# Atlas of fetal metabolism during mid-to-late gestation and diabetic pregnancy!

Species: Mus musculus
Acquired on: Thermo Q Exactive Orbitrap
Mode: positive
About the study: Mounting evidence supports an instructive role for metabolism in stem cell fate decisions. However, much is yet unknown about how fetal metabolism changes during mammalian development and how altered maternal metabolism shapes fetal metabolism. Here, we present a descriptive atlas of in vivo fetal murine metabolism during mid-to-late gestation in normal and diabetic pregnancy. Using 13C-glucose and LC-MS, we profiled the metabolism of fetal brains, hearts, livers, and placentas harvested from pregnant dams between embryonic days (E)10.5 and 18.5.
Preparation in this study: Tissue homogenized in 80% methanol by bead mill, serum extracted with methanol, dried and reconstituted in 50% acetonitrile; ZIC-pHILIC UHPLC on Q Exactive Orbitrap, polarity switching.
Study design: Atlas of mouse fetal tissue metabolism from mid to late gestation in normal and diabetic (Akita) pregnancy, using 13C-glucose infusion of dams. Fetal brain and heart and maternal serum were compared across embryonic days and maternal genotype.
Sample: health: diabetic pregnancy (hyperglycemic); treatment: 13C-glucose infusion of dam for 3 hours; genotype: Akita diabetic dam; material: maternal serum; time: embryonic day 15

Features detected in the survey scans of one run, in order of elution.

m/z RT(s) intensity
213.1338 238 3.5e4
472.1795 238 2.9e4
212.1079 238 2.8e4
107.0491 238 2.3e4
324.1273 238 2.3e4
354.2833 238 2.2e4
290.2675 238 2.2e4
252.1431 238 2.1e4
182.1018 238 2.0e4
156.0649 238 1.9e4
150.0757 238 1.9e4
231.1424 238 1.6e4
178.0350 238 1.5e4
315.1569 241 1.4e5
339.0888 241 8.2e4
213.0935 241 5.6e4
166.0971 241 4.7e4
366.1296 241 2.7e4
269.1484 241 2.3e4
266.1391 241 2.2e4
223.0335 241 1.4e4
166.1416 244 3.0e5
162.0755 244 2.2e5
114.0523 244 8.7e4
298.1655 244 8.4e4
302.1584 244 8.1e4
252.0527 244 6.6e4
166.0765 244 5.9e4
446.2169 244 5.7e4
201.0515 244 5.3e4
344.1055 244 4.4e4
406.1314 244 3.4e4
247.0913 244 2.9e4
257.0836 244 2.8e4
114.0997 244 2.6e4
548.2942 244 1.9e4
338.0853 247 1.8e5
252.1239 247 1.1e5
258.0800 247 1.0e5
159.0621 247 7.9e4
